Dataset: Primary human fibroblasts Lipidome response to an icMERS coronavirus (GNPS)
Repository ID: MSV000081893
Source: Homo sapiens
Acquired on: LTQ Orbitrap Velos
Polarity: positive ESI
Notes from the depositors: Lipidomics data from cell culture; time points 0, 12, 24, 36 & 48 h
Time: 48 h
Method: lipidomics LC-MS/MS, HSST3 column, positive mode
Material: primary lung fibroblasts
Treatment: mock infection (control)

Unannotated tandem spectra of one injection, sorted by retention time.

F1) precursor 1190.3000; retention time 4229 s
| m/z | rel. int. |
|---|---|
| 609.792 | 100 |
| 581.779 | 90 |
| 610.733 | 52 |
| 580.838 | 50 |
| 608.835 | 45 |
| 582.734 | 42 |

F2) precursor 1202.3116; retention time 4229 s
| m/z | rel. int. |
|---|---|
| 594.652 | 100 |
| 608.668 | 96 |
| 352.392 | 16 |
| 1160.935 | 9 |
| 1075.169 | 8 |
| 106.905 | 7 |
| 584.920 | 7 |
| 460.934 | 6 |
| 1175.211 | 6 |
| 282.312 | 6 |

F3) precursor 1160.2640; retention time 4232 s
| m/z | rel. int. |
|---|---|
| 608.668 | 100 |
| 552.606 | 94 |
| 580.638 | 43 |
| 296.330 | 5 |

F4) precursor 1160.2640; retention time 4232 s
| m/z | rel. int. |
|---|---|
| 608.787 | 100 |
| 552.709 | 74 |
| 580.759 | 39 |
| 553.388 | 4 |

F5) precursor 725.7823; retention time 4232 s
| m/z | rel. int. |
|---|---|
| 608.669 | 100 |
| 296.330 | 11 |
| 352.393 | 11 |
| 118.122 | 9 |
| 594.654 | 8 |
| 590.659 | 7 |

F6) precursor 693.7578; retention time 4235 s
| m/z | rel. int. |
|---|---|
| 676.855 | 100 |
| 676.098 | 34 |
| 675.039 | 8 |
| 356.414 | 7 |
| 153.143 | 4 |
| 329.390 | 4 |
| 325.321 | 4 |

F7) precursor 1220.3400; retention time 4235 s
| m/z | rel. int. |
|---|---|
| 610.676 | 100 |
| 611.679 | 69 |
| 609.672 | 68 |
| 612.682 | 18 |
| 608.670 | 17 |

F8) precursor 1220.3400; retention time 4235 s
| m/z | rel. int. |
|---|---|
| 610.787 | 100 |
| 609.845 | 67 |
| 611.750 | 66 |
| 612.763 | 19 |
| 608.834 | 16 |

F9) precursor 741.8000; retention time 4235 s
| m/z | rel. int. |
|---|---|
| 610.676 | 100 |
| 609.672 | 36 |
| 132.138 | 15 |
| 133.141 | 6 |
| 608.667 | 5 |

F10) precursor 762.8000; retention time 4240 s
| m/z | rel. int. |
|---|---|
| 745.867 | 100 |
| 184.015 | 78 |
| 744.933 | 62 |
| 727.896 | 54 |
| 577.714 | 37 |
| 649.902 | 22 |
| 744.187 | 19 |
| 631.767 | 14 |
| 185.037 | 12 |
| 378.446 | 9 |

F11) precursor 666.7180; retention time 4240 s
| m/z | rel. int. |
|---|---|
| 357.391 | 100 |
| 356.388 | 58 |
| 358.395 | 34 |
| 353.395 | 28 |
| 311.293 | 27 |
| 352.392 | 21 |
| 338.377 | 13 |
| 339.381 | 13 |
| 354.399 | 11 |
| 648.734 | 11 |

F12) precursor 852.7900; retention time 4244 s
| m/z | rel. int. |
|---|---|
| 579.628 | 100 |
| 578.645 | 83 |
| 553.633 | 62 |
| 552.643 | 58 |
| 551.682 | 26 |
| 577.695 | 23 |
| 835.893 | 16 |
| 550.651 | 7 |
| 580.634 | 6 |
| 607.661 | 5 |

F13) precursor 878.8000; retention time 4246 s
| m/z | rel. int. |
|---|---|
| 579.628 | 100 |
| 578.641 | 97 |
| 605.639 | 44 |
| 604.635 | 35 |
| 577.656 | 31 |
| 861.903 | 26 |
| 603.624 | 8 |
| 607.716 | 6 |
| 606.637 | 5 |
| 861.214 | 5 |

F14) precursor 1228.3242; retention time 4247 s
| m/z | rel. int. |
|---|---|
| 608.767 | 100 |
| 620.755 | 98 |
| 625.748 | 9 |
| 1210.177 | 8 |
| 624.627 | 8 |
| 652.786 | 6 |
| 653.776 | 4 |

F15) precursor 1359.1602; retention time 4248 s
| m/z | rel. int. |
|---|---|
| 1342.356 | 100 |
| 725.797 | 54 |
| 755.914 | 52 |
| 753.804 | 43 |
| 757.846 | 36 |
| 751.771 | 33 |
| 777.901 | 27 |
| 976.117 | 27 |
| 737.753 | 26 |
| 783.844 | 26 |

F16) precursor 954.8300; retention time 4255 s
| m/z | rel. int. |
|---|---|
| 937.972 | 100 |
| 937.045 | 27 |
| 606.688 | 23 |
| 607.701 | 18 |
| 653.686 | 17 |
| 652.694 | 15 |
| 655.692 | 15 |
| 654.703 | 13 |
| 605.701 | 10 |
| 920.051 | 6 |

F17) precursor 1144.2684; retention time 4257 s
| m/z | rel. int. |
|---|---|
| 1126.165 | 100 |
| 891.724 | 87 |
| 608.877 | 51 |
| 583.671 | 37 |
| 1084.153 | 32 |
| 582.698 | 31 |
| 1108.256 | 31 |
| 1085.921 | 29 |
| 1126.913 | 27 |
| 536.729 | 22 |

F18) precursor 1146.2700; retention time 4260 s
| m/z | rel. int. |
|---|---|
| 608.669 | 100 |
| 538.589 | 59 |
| 552.607 | 9 |
| 594.654 | 7 |
| 1131.361 | 7 |
| 971.392 | 6 |
| 199.235 | 6 |
| 341.863 | 6 |
| 514.511 | 5 |
| 449.454 | 5 |

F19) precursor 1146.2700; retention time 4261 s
| m/z | rel. int. |
|---|---|
| 608.787 | 100 |
| 538.701 | 37 |
| 594.747 | 7 |
| 1128.253 | 7 |
| 552.774 | 6 |
| 609.628 | 4 |

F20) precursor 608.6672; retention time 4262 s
| m/z | rel. int. |
|---|---|
| 590.841 | 100 |
| 591.810 | 30 |
| 352.505 | 25 |
| 296.434 | 21 |

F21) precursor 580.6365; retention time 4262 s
| m/z | rel. int. |
|---|---|
| 562.763 | 100 |
| 563.759 | 35 |

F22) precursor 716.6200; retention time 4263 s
| m/z | rel. int. |
|---|---|
| 370.425 | 100 |
| 371.448 | 61 |
| 369.438 | 51 |
| 699.779 | 39 |
| 698.900 | 29 |
| 697.889 | 25 |
| 575.584 | 19 |
| 658.733 | 7 |
| 657.369 | 4 |
| 632.783 | 4 |

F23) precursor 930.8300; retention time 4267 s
| m/z | rel. int. |
|---|---|
| 913.918 | 100 |
| 631.678 | 37 |
| 630.676 | 36 |
| 629.653 | 25 |
| 913.041 | 22 |
| 605.665 | 16 |
| 628.672 | 15 |
| 895.959 | 15 |
| 606.675 | 14 |
| 604.660 | 12 |

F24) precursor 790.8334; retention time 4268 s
| m/z | rel. int. |
|---|---|
| 756.957 | 100 |
| 773.937 | 40 |
| 606.685 | 34 |
| 774.910 | 27 |
| 717.856 | 14 |
| 738.952 | 12 |
| 650.720 | 11 |
| 184.088 | 9 |
| 755.949 | 7 |
| 605.553 | 6 |

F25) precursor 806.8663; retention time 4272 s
| m/z | rel. int. |
|---|---|
| 806.876 | 100 |
| 184.073 | 89 |
| 437.143 | 14 |
| 438.146 | 12 |
| 788.856 | 7 |
| 185.076 | 6 |
| 217.122 | 6 |
| 640.674 | 5 |
| 246.184 | 3 |
| 534.591 | 3 |

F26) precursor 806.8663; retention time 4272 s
| m/z | rel. int. |
|---|---|
| 788.906 | 100 |
| 789.914 | 75 |
| 771.994 | 48 |
| 438.225 | 21 |
| 437.219 | 19 |
| 640.936 | 17 |
| 184.011 | 14 |
| 746.921 | 12 |
| 751.338 | 11 |
| 770.984 | 10 |

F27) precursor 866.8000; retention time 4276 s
| m/z | rel. int. |
|---|---|
| 593.624 | 100 |
| 579.598 | 72 |
| 592.637 | 67 |
| 566.627 | 65 |
| 565.612 | 65 |
| 567.620 | 63 |
| 578.620 | 55 |
| 564.613 | 43 |
| 580.613 | 34 |
| 581.609 | 33 |

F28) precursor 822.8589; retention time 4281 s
| m/z | rel. int. |
|---|---|
| 549.546 | 100 |
| 551.612 | 61 |
| 577.562 | 45 |
| 523.561 | 43 |
| 805.012 | 39 |
| 805.923 | 24 |
| 765.948 | 13 |
| 184.081 | 12 |
| 764.866 | 11 |
| 766.912 | 9 |

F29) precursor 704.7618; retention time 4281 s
| m/z | rel. int. |
|---|---|
| 687.852 | 100 |
| 340.410 | 59 |
| 686.850 | 56 |
| 284.312 | 48 |
| 380.468 | 40 |
| 669.819 | 16 |
| 685.907 | 16 |
| 184.121 | 16 |
| 668.839 | 9 |
| 673.972 | 9 |

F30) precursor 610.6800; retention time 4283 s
| m/z | rel. int. |
|---|---|
| 591.957 | 100 |
| 592.927 | 6 |

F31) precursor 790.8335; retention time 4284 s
| m/z | rel. int. |
|---|---|
| 184.073 | 100 |
| 185.076 | 12 |
| 186.078 | 5 |
| 97.101 | 3 |

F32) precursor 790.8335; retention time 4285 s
| m/z | rel. int. |
|---|---|
| 755.945 | 100 |
| 605.681 | 35 |
| 773.971 | 33 |
| 773.009 | 20 |
| 737.938 | 11 |
| 716.965 | 6 |
| 772.046 | 5 |
| 649.622 | 4 |
| 184.066 | 4 |
| 754.945 | 4 |

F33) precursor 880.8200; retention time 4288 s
| m/z | rel. int. |
|---|---|
| 579.650 | 100 |
| 578.661 | 74 |
| 580.639 | 74 |
| 581.627 | 74 |
| 607.640 | 69 |
| 606.673 | 58 |
| 577.689 | 24 |
| 863.928 | 19 |
| 605.651 | 17 |
| 552.617 | 9 |

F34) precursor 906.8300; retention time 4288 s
| m/z | rel. int. |
|---|---|
| 606.660 | 100 |
| 607.620 | 97 |
| 605.675 | 77 |
| 604.673 | 44 |
| 889.945 | 36 |
| 578.660 | 34 |
| 633.661 | 28 |
| 579.625 | 27 |
| 632.661 | 20 |
| 577.657 | 14 |

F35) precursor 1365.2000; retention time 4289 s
| m/z | rel. int. |
|---|---|
| 738.875 | 100 |
| 1305.387 | 68 |
| 1346.907 | 62 |
| 1347.702 | 60 |
| 754.935 | 47 |
| 762.734 | 40 |
| 736.828 | 35 |
| 740.718 | 32 |
| 782.980 | 31 |
| 737.868 | 28 |

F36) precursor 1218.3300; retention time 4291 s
| m/z | rel. int. |
|---|---|
| 609.672 | 100 |
| 608.668 | 49 |
| 610.676 | 48 |

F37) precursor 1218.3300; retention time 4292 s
| m/z | rel. int. |
|---|---|
| 609.787 | 100 |
| 608.872 | 52 |
| 610.738 | 52 |

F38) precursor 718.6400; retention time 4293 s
| m/z | rel. int. |
|---|---|
| 370.419 | 100 |
| 371.403 | 61 |
| 577.631 | 47 |
| 369.446 | 40 |
| 701.798 | 33 |
| 700.820 | 28 |
| 699.845 | 16 |
| 351.391 | 6 |
| 521.732 | 5 |
| 184.117 | 5 |

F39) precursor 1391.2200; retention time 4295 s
| m/z | rel. int. |
|---|---|
| 1373.046 | 100 |
| 764.831 | 91 |
| 781.903 | 50 |
| 766.690 | 46 |
| 782.738 | 40 |
| 784.769 | 39 |
| 788.871 | 27 |
| 780.021 | 27 |
| 756.983 | 24 |
| 763.729 | 23 |

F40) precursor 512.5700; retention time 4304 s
| m/z | rel. int. |
|---|---|
| 358.394 | 100 |
| 357.391 | 93 |
| 356.388 | 20 |
| 339.381 | 5 |
| 340.385 | 3 |

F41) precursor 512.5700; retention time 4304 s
| m/z | rel. int. |
|---|---|
| 358.417 | 100 |
| 357.440 | 88 |

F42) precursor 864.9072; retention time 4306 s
| m/z | rel. int. |
|---|---|
| 591.602 | 100 |
| 565.623 | 84 |
| 577.605 | 68 |
| 563.601 | 66 |
| 579.638 | 46 |
| 847.052 | 45 |
| 847.949 | 28 |
| 595.786 | 26 |
| 551.700 | 17 |
| 605.602 | 13 |

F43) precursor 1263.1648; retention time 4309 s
| m/z | rel. int. |
|---|---|
| 652.631 | 100 |
| 1245.396 | 24 |
| 680.686 | 20 |
| 653.753 | 12 |
| 1203.231 | 11 |
| 638.787 | 7 |
| 1008.783 | 7 |
| 1233.059 | 6 |
| 654.705 | 5 |
| 660.845 | 5 |

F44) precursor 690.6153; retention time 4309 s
| m/z | rel. int. |
|---|---|
| 184.074 | 100 |
| 661.742 | 94 |
| 111.117 | 77 |
| 123.116 | 76 |
| 97.101 | 75 |
| 659.730 | 72 |
| 366.370 | 65 |
| 324.362 | 62 |
| 109.101 | 62 |
| 95.086 | 58 |

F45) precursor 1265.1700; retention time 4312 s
| m/z | rel. int. |
|---|---|
| 1247.428 | 100 |
| 653.743 | 56 |
| 638.642 | 41 |
| 652.782 | 32 |
| 654.679 | 24 |
| 639.643 | 23 |
| 682.810 | 21 |
| 610.776 | 19 |
| 1248.559 | 16 |
| 1205.035 | 15 |

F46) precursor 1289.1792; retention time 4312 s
| m/z | rel. int. |
|---|---|
| 653.633 | 100 |
| 681.802 | 86 |
| 1272.356 | 84 |
| 652.713 | 74 |
| 680.700 | 54 |
| 655.642 | 42 |
| 682.758 | 38 |
| 685.894 | 37 |
| 684.837 | 28 |
| 679.694 | 27 |

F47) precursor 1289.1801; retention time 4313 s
| m/z | rel. int. |
|---|---|
| 680.676 | 100 |
| 652.622 | 91 |
| 1271.355 | 46 |
| 653.684 | 34 |
| 682.771 | 33 |
| 907.511 | 32 |
| 654.741 | 26 |
| 1090.055 | 25 |
| 681.643 | 24 |
| 678.590 | 24 |

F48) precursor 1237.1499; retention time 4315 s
| m/z | rel. int. |
|---|---|
| 1219.439 | 100 |
| 610.652 | 43 |
| 652.726 | 41 |
| 1177.232 | 34 |
| 653.812 | 28 |
| 1179.554 | 28 |
| 625.895 | 21 |
| 624.692 | 18 |
| 654.769 | 17 |
| 626.587 | 16 |

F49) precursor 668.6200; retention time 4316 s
| m/z | rel. int. |
|---|---|
| 370.401 | 100 |
| 371.430 | 69 |
| 650.744 | 39 |
| 369.404 | 34 |
| 651.634 | 20 |
| 650.018 | 9 |
| 311.354 | 7 |
| 610.506 | 7 |
| 578.754 | 6 |
| 609.337 | 5 |

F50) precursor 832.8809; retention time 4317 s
| m/z | rel. int. |
|---|---|
| 184.073 | 100 |
| 267.267 | 6 |
| 124.999 | 6 |
| 758.843 | 5 |
| 185.076 | 5 |
| 814.877 | 5 |
| 123.117 | 4 |
| 239.236 | 4 |
| 95.085 | 4 |
| 109.101 | 3 |

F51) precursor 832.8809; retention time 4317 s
| m/z | rel. int. |
|---|---|
| 797.976 | 100 |
| 815.985 | 25 |
| 815.016 | 24 |
| 780.021 | 9 |
| 758.961 | 7 |
| 796.997 | 5 |
| 355.147 | 4 |

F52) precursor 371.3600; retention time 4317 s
| m/z | rel. int. |
|---|---|
| 245.232 | 100 |
| 244.236 | 95 |
| 259.243 | 81 |
| 289.325 | 79 |
| 216.222 | 62 |
| 258.288 | 62 |
| 205.206 | 55 |
| 204.221 | 53 |
| 176.185 | 52 |
| 162.124 | 50 |

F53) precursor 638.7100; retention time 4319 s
| m/z | rel. int. |
|---|---|
| 638.702 | 100 |
| 619.974 | 63 |
| 620.932 | 4 |

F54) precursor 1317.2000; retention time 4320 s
| m/z | rel. int. |
|---|---|
| 680.771 | 100 |
| 708.823 | 65 |
| 736.870 | 62 |
| 1299.338 | 27 |
| 706.796 | 24 |
| 681.798 | 18 |
| 710.826 | 14 |
| 734.945 | 13 |
| 694.681 | 11 |
| 754.892 | 10 |

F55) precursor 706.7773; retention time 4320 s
| m/z | rel. int. |
|---|---|
| 356.388 | 100 |
| 184.073 | 71 |
| 706.787 | 41 |
| 352.392 | 29 |
| 338.377 | 24 |
| 688.768 | 8 |
| 323.330 | 7 |
| 97.101 | 5 |
| 328.355 | 3 |
| 351.360 | 3 |

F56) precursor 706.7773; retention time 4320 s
| m/z | rel. int. |
|---|---|
| 689.888 | 100 |
| 356.442 | 91 |
| 688.961 | 65 |
| 184.114 | 13 |
| 660.886 | 11 |
| 357.419 | 9 |
| 688.084 | 7 |
| 580.595 | 7 |
| 646.822 | 6 |
| 552.769 | 5 |

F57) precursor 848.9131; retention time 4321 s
| m/z | rel. int. |
|---|---|
| 549.538 | 100 |
| 831.951 | 96 |
| 577.573 | 84 |
| 575.580 | 76 |
| 830.929 | 68 |
| 813.955 | 48 |
| 603.711 | 22 |
| 551.679 | 20 |
| 795.948 | 15 |
| 184.008 | 7 |

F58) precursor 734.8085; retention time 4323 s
| m/z | rel. int. |
|---|---|
| 717.870 | 100 |
| 717.098 | 21 |
| 356.435 | 7 |
| 715.995 | 4 |
| 184.134 | 4 |
| 370.402 | 3 |

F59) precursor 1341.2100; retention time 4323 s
| m/z | rel. int. |
|---|---|
| 764.842 | 100 |
| 738.901 | 69 |
| 737.772 | 53 |
| 736.826 | 44 |
| 734.785 | 40 |
| 1323.534 | 37 |
| 765.907 | 34 |
| 766.835 | 31 |
| 714.785 | 23 |
| 735.711 | 22 |

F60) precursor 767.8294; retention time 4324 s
| m/z | rel. int. |
|---|---|
| 636.701 | 100 |
| 132.138 | 18 |
| 324.362 | 10 |
| 352.393 | 10 |
| 618.691 | 9 |

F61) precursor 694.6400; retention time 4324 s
| m/z | rel. int. |
|---|---|
| 356.388 | 100 |
| 357.391 | 77 |
| 630.689 | 39 |
| 338.375 | 24 |
| 566.622 | 20 |
| 358.393 | 13 |
| 225.784 | 8 |
| 546.983 | 8 |
| 584.450 | 8 |
| 339.377 | 8 |

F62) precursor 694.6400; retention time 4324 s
| m/z | rel. int. |
|---|---|
| 370.370 | 100 |
| 371.367 | 64 |
| 369.353 | 43 |
| 677.801 | 38 |
| 356.425 | 36 |
| 357.389 | 33 |
| 676.802 | 26 |
| 630.906 | 10 |
| 676.120 | 9 |
| 566.688 | 6 |

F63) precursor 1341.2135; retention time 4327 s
| m/z | rel. int. |
|---|---|
| 736.798 | 100 |
| 708.790 | 22 |
| 708.114 | 17 |
| 706.948 | 14 |
| 1325.547 | 11 |
| 734.893 | 10 |
| 736.189 | 9 |
| 722.891 | 8 |
| 738.799 | 7 |
| 637.902 | 7 |

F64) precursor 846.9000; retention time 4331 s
| m/z | rel. int. |
|---|---|
| 829.919 | 100 |
| 828.982 | 94 |
| 811.983 | 60 |
| 184.080 | 34 |
| 661.765 | 23 |
| 429.474 | 23 |
| 430.457 | 19 |
| 547.644 | 19 |
| 575.634 | 19 |
| 733.942 | 17 |

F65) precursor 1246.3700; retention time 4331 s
| m/z | rel. int. |
|---|---|
| 637.704 | 100 |
| 609.672 | 93 |
| 608.669 | 51 |
| 638.707 | 51 |
| 636.700 | 47 |
| 610.676 | 45 |
| 352.392 | 19 |
| 296.330 | 13 |
| 353.396 | 12 |
| 324.361 | 11 |

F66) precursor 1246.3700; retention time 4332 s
| m/z | rel. int. |
|---|---|
| 637.827 | 100 |
| 609.798 | 90 |
| 638.798 | 54 |
| 636.846 | 49 |
| 608.839 | 48 |
| 610.756 | 43 |

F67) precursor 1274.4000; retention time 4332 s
| m/z | rel. int. |
|---|---|
| 637.704 | 100 |
| 638.707 | 51 |
| 636.701 | 49 |

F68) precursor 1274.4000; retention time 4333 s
| m/z | rel. int. |
|---|---|
| 637.848 | 100 |
| 636.963 | 57 |
| 638.803 | 51 |

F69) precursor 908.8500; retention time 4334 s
| m/z | rel. int. |
|---|---|
| 607.661 | 100 |
| 606.693 | 86 |
| 608.653 | 36 |
| 609.665 | 35 |
| 635.687 | 27 |
| 605.675 | 25 |
| 634.709 | 21 |
| 579.669 | 20 |
| 578.635 | 15 |
| 580.649 | 13 |

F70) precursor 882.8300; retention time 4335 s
| m/z | rel. int. |
|---|---|
| 581.649 | 100 |
| 580.702 | 97 |
| 609.685 | 42 |
| 608.706 | 35 |
| 579.715 | 29 |
| 607.705 | 9 |
| 553.654 | 6 |
| 865.022 | 6 |
| 552.650 | 6 |
| 582.471 | 4 |

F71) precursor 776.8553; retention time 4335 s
| m/z | rel. int. |
|---|---|
| 759.943 | 100 |
| 759.137 | 38 |
| 392.372 | 9 |
| 758.261 | 7 |
| 520.699 | 5 |
| 370.425 | 5 |
| 356.407 | 4 |
| 184.042 | 3 |
| 650.866 | 3 |

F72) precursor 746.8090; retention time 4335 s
| m/z | rel. int. |
|---|---|
| 184.073 | 100 |
| 746.810 | 56 |
| 284.294 | 5 |
| 123.116 | 4 |
| 340.357 | 4 |
| 97.101 | 3 |

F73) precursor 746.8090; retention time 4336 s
| m/z | rel. int. |
|---|---|
| 729.868 | 100 |
| 605.665 | 91 |
| 728.885 | 72 |
| 184.033 | 39 |
| 711.902 | 18 |
| 284.288 | 13 |
| 547.478 | 9 |
| 717.969 | 8 |
| 728.005 | 8 |
| 715.974 | 7 |

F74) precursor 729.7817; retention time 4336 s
| m/z | rel. int. |
|---|---|
| 711.870 | 100 |
| 702.917 | 30 |
| 645.783 | 16 |
| 603.764 | 14 |
| 477.557 | 14 |
| 561.742 | 13 |
| 712.819 | 11 |
| 519.628 | 11 |
| 547.684 | 11 |
| 533.636 | 11 |

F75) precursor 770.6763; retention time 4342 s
| m/z | rel. int. |
|---|---|
| 638.838 | 100 |
| 639.827 | 88 |
| 637.852 | 28 |
| 752.936 | 24 |
| 369.349 | 14 |
| 629.670 | 13 |
| 751.937 | 12 |
| 753.895 | 9 |
| 636.798 | 5 |

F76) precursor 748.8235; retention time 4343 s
| m/z | rel. int. |
|---|---|
| 748.828 | 100 |
| 184.073 | 62 |
| 300.325 | 17 |
| 356.387 | 16 |
| 272.294 | 13 |
| 244.263 | 4 |
| 730.820 | 4 |
| 268.299 | 3 |
| 282.314 | 3 |
| 296.331 | 3 |

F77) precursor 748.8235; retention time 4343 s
| m/z | rel. int. |
|---|---|
| 731.885 | 100 |
| 381.354 | 69 |
| 730.811 | 61 |
| 364.328 | 27 |
| 300.363 | 27 |
| 184.093 | 19 |
| 272.277 | 14 |
| 385.371 | 11 |
| 607.756 | 8 |
| 426.456 | 7 |

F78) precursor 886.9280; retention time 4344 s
| m/z | rel. int. |
|---|---|
| 869.948 | 100 |
| 871.030 | 86 |
| 853.109 | 17 |
| 852.036 | 15 |
| 856.116 | 11 |
| 827.943 | 9 |
| 831.988 | 8 |
| 603.665 | 8 |
| 602.701 | 6 |
| 812.074 | 6 |

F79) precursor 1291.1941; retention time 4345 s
| m/z | rel. int. |
|---|---|
| 1274.338 | 100 |
| 681.662 | 62 |
| 680.728 | 56 |
| 709.778 | 25 |
| 1232.402 | 25 |
| 653.608 | 24 |
| 708.721 | 19 |
| 652.648 | 19 |
| 694.788 | 16 |
| 667.712 | 16 |

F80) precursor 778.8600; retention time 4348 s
| m/z | rel. int. |
|---|---|
| 761.933 | 100 |
| 761.059 | 30 |
| 392.361 | 18 |
| 760.089 | 10 |
| 743.850 | 9 |
| 387.313 | 7 |
| 356.440 | 6 |
| 408.430 | 5 |
| 409.384 | 5 |
| 637.745 | 5 |

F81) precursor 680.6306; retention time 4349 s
| m/z | rel. int. |
|---|---|
| 492.549 | 100 |
| 357.391 | 79 |
| 356.388 | 63 |
| 338.377 | 49 |
| 520.580 | 45 |
| 366.408 | 41 |
| 367.411 | 40 |
| 590.658 | 39 |
| 339.380 | 34 |
| 282.314 | 33 |

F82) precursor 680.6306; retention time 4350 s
| m/z | rel. int. |
|---|---|
| 492.602 | 100 |
| 590.729 | 92 |
| 662.767 | 67 |
| 520.690 | 41 |
| 357.400 | 39 |
| 369.363 | 34 |
| 356.417 | 32 |
| 661.957 | 30 |
| 663.655 | 29 |
| 339.407 | 29 |

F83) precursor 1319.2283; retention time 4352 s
| m/z | rel. int. |
|---|---|
| 736.743 | 100 |
| 708.757 | 63 |
| 1301.557 | 21 |
| 680.779 | 17 |
| 709.452 | 12 |
| 710.898 | 11 |
| 694.822 | 10 |
| 681.858 | 8 |
| 722.760 | 7 |
| 1131.379 | 7 |

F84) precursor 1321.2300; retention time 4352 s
| m/z | rel. int. |
|---|---|
| 694.761 | 100 |
| 1303.532 | 46 |
| 708.871 | 25 |
| 736.738 | 24 |
| 737.771 | 22 |
| 738.869 | 19 |
| 710.891 | 16 |
| 1261.399 | 14 |
| 709.769 | 10 |
| 1258.512 | 10 |

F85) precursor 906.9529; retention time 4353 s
| m/z | rel. int. |
|---|---|
| 605.676 | 100 |
| 607.685 | 47 |
| 633.713 | 29 |
| 579.669 | 17 |
| 577.634 | 16 |
| 890.001 | 13 |
| 889.100 | 12 |
| 635.765 | 12 |
| 606.646 | 11 |
| 604.691 | 5 |

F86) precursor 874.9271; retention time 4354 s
| m/z | rel. int. |
|---|---|
| 184.073 | 100 |
| 185.077 | 6 |
| 125.000 | 6 |
| 95.085 | 3 |

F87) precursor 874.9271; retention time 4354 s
| m/z | rel. int. |
|---|---|
| 840.059 | 100 |
| 858.005 | 35 |
| 857.065 | 32 |
| 575.639 | 16 |
| 822.000 | 13 |
| 801.111 | 10 |
| 601.602 | 9 |
| 856.112 | 8 |
| 577.651 | 7 |
| 839.086 | 7 |

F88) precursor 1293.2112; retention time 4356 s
| m/z | rel. int. |
|---|---|
| 1276.505 | 100 |
| 1042.016 | 93 |
| 1234.518 | 83 |
| 680.771 | 63 |
| 1220.305 | 49 |
| 1084.008 | 48 |
| 605.678 | 45 |
| 667.739 | 45 |
| 665.802 | 44 |
| 1277.421 | 38 |

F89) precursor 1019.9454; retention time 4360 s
| m/z | rel. int. |
|---|---|
| 369.399 | 100 |
| 651.697 | 56 |
| 737.915 | 39 |
| 731.789 | 23 |
| 1002.314 | 23 |
| 689.799 | 23 |
| 649.718 | 20 |
| 743.829 | 17 |
| 697.788 | 16 |
| 703.770 | 14 |

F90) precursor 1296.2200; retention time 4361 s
| m/z | rel. int. |
|---|---|
| 1278.517 | 100 |
| 1044.179 | 46 |
| 734.840 | 32 |
| 669.793 | 31 |
| 693.812 | 28 |
| 1238.353 | 27 |
| 1043.113 | 26 |
| 1264.422 | 26 |
| 709.758 | 25 |
| 1062.018 | 21 |

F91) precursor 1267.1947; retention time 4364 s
| m/z | rel. int. |
|---|---|
| 1249.424 | 100 |
| 638.667 | 64 |
| 680.784 | 46 |
| 1207.391 | 35 |
| 1250.473 | 29 |
| 639.619 | 28 |
| 666.925 | 23 |
| 1221.673 | 22 |
| 1235.257 | 21 |
| 1126.953 | 19 |

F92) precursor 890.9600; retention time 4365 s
| m/z | rel. int. |
|---|---|
| 890.968 | 100 |
| 184.073 | 5 |
| 872.957 | 4 |
| 217.120 | 4 |
| 95.085 | 4 |
| 324.337 | 3 |
| 323.330 | 2 |
| 591.531 | 2 |
| 97.101 | 2 |
| 338.373 | 2 |

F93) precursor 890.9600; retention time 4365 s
| m/z | rel. int. |
|---|---|
| 874.010 | 100 |
| 856.101 | 63 |
| 873.056 | 60 |
| 591.734 | 25 |
| 838.169 | 25 |
| 872.165 | 9 |
| 605.729 | 8 |
| 577.687 | 7 |
| 622.841 | 6 |
| 617.788 | 6 |

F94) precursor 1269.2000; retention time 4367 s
| m/z | rel. int. |
|---|---|
| 680.722 | 100 |
| 1251.363 | 75 |
| 708.858 | 34 |
| 664.752 | 23 |
| 694.821 | 23 |
| 1233.456 | 22 |
| 1209.407 | 21 |
| 1252.339 | 19 |
| 656.768 | 16 |
| 681.738 | 15 |

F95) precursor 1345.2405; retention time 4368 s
| m/z | rel. int. |
|---|---|
| 737.854 | 100 |
| 736.803 | 96 |
| 1328.462 | 95 |
| 734.661 | 43 |
| 708.854 | 27 |
| 1327.548 | 27 |
| 741.844 | 26 |
| 1288.627 | 24 |
| 711.008 | 22 |
| 735.768 | 22 |

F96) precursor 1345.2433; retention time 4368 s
| m/z | rel. int. |
|---|---|
| 736.813 | 100 |
| 734.834 | 56 |
| 709.010 | 42 |
| 1327.614 | 33 |
| 709.820 | 31 |
| 740.877 | 25 |
| 710.820 | 20 |
| 1285.418 | 16 |
| 738.904 | 16 |
| 737.821 | 14 |

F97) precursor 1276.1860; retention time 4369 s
| m/z | rel. int. |
|---|---|
| 638.852 | 100 |
| 639.897 | 93 |
| 1258.438 | 77 |
| 637.875 | 73 |
| 1241.315 | 30 |
| 640.886 | 25 |
| 1216.377 | 25 |
| 636.972 | 23 |
| 1259.317 | 20 |
| 1218.567 | 16 |

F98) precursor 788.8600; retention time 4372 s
| m/z | rel. int. |
|---|---|
| 771.958 | 100 |
| 184.083 | 84 |
| 771.000 | 58 |
| 754.043 | 16 |
| 770.092 | 15 |
| 603.767 | 14 |
| 690.879 | 13 |
| 758.006 | 9 |
| 760.106 | 8 |
| 752.960 | 6 |

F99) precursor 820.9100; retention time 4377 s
| m/z | rel. int. |
|---|---|
| 802.197 | 100 |
| 563.867 | 30 |
| 803.177 | 14 |
| 562.870 | 13 |
| 591.896 | 11 |
| 535.814 | 10 |
| 507.776 | 9 |
| 506.791 | 5 |
| 534.829 | 5 |

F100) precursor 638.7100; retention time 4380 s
| m/z | rel. int. |
|---|---|
| 638.712 | 100 |
| 619.963 | 44 |
| 620.936 | 4 |

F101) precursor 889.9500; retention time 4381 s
| m/z | rel. int. |
|---|---|
| 873.039 | 100 |
| 872.115 | 37 |
| 855.053 | 21 |
| 605.774 | 9 |
| 871.364 | 8 |
| 873.738 | 7 |
| 623.818 | 6 |
| 567.816 | 6 |
| 604.769 | 6 |
| 777.076 | 5 |

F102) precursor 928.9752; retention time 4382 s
| m/z | rel. int. |
|---|---|
| 913.105 | 100 |
| 912.187 | 77 |
| 895.103 | 14 |
| 911.369 | 13 |
| 894.023 | 12 |
| 870.010 | 8 |
| 898.164 | 7 |
| 854.123 | 4 |
| 628.657 | 4 |
| 902.113 | 4 |

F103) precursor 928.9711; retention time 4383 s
| m/z | rel. int. |
|---|---|
| 912.081 | 100 |
| 911.147 | 65 |
| 894.099 | 19 |
| 873.015 | 12 |
| 893.206 | 10 |
| 897.100 | 9 |
| 910.345 | 9 |
| 629.723 | 7 |
| 871.088 | 5 |
| 896.273 | 5 |

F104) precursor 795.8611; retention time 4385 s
| m/z | rel. int. |
|---|---|
| 664.731 | 100 |
| 132.138 | 15 |
| 795.850 | 10 |

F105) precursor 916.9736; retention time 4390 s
| m/z | rel. int. |
|---|---|
| 882.069 | 100 |
| 900.054 | 27 |
| 899.107 | 27 |
| 864.039 | 11 |
| 898.170 | 6 |
| 843.071 | 5 |
| 881.223 | 5 |

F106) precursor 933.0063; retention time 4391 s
| m/z | rel. int. |
|---|---|
| 916.103 | 100 |
| 915.196 | 66 |
| 898.127 | 64 |
| 605.679 | 63 |
| 633.731 | 37 |
| 577.656 | 31 |
| 659.712 | 27 |
| 880.140 | 21 |
| 631.686 | 18 |
| 687.739 | 17 |

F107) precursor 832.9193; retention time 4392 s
| m/z | rel. int. |
|---|---|
| 832.920 | 100 |
| 576.643 | 18 |
| 814.908 | 15 |
| 520.580 | 14 |
| 590.659 | 13 |
| 184.073 | 5 |
| 296.330 | 3 |
| 562.628 | 3 |
| 534.597 | 3 |
| 548.613 | 3 |

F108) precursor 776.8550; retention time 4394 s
| m/z | rel. int. |
|---|---|
| 776.857 | 100 |
| 300.325 | 27 |
| 272.294 | 13 |
| 296.330 | 6 |
| 758.849 | 4 |
| 184.073 | 4 |
| 268.299 | 3 |
| 282.315 | 3 |
| 356.388 | 2 |
| 216.231 | 1 |

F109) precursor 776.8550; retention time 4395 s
| m/z | rel. int. |
|---|---|
| 759.943 | 100 |
| 758.997 | 66 |
| 300.318 | 56 |
| 272.289 | 22 |
| 409.426 | 11 |
| 356.414 | 9 |
| 392.415 | 8 |
| 296.340 | 7 |
| 301.225 | 5 |
| 282.327 | 4 |

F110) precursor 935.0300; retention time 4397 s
| m/z | rel. int. |
|---|---|
| 917.159 | 100 |
| 900.185 | 12 |
| 899.123 | 11 |
| 918.103 | 10 |
| 661.757 | 8 |
| 916.362 | 7 |
| 635.765 | 5 |
| 633.745 | 5 |
| 605.680 | 4 |
| 663.758 | 3 |

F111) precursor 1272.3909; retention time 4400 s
| m/z | rel. int. |
|---|---|
| 664.731 | 100 |
| 608.669 | 95 |
| 636.700 | 13 |
| 352.393 | 6 |

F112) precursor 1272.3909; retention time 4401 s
| m/z | rel. int. |
|---|---|
| 664.840 | 100 |
| 608.787 | 82 |
| 636.813 | 12 |
| 665.583 | 5 |
| 609.626 | 3 |

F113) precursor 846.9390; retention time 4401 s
| m/z | rel. int. |
|---|---|
| 846.936 | 100 |
| 590.660 | 10 |
| 534.598 | 5 |
| 591.664 | 4 |
| 828.928 | 4 |
| 829.929 | 2 |
| 535.601 | 2 |
| 594.654 | 1 |
| 562.629 | 1 |
| 592.666 | 1 |

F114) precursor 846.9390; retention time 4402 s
| m/z | rel. int. |
|---|---|
| 829.307 | 100 |
| 590.981 | 64 |
| 534.892 | 30 |
| 830.288 | 15 |
| 592.009 | 6 |
| 562.909 | 4 |
| 594.983 | 4 |
| 535.823 | 3 |

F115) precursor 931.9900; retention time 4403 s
| m/z | rel. int. |
|---|---|
| 915.162 | 100 |
| 914.155 | 53 |
| 897.111 | 51 |
| 913.317 | 11 |
| 632.742 | 11 |
| 631.715 | 7 |
| 896.189 | 6 |
| 871.247 | 6 |
| 604.633 | 6 |
| 876.095 | 5 |

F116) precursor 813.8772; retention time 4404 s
| m/z | rel. int. |
|---|---|
| 795.969 | 100 |
| 184.002 | 19 |
| 673.868 | 15 |
| 687.876 | 14 |
| 715.975 | 14 |
| 729.888 | 14 |
| 589.726 | 14 |
| 631.801 | 14 |
| 743.916 | 13 |
| 757.967 | 13 |

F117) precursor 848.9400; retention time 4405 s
| m/z | rel. int. |
|---|---|
| 848.943 | 100 |
| 591.663 | 13 |
| 829.929 | 8 |
| 535.601 | 6 |
| 592.667 | 5 |
| 830.934 | 5 |
| 590.660 | 5 |
| 534.598 | 3 |
| 536.605 | 2 |
| 595.659 | 1 |

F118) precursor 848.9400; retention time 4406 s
| m/z | rel. int. |
|---|---|
| 830.328 | 100 |
| 592.006 | 43 |
| 590.998 | 17 |
| 535.913 | 17 |
| 534.906 | 10 |
| 831.460 | 4 |
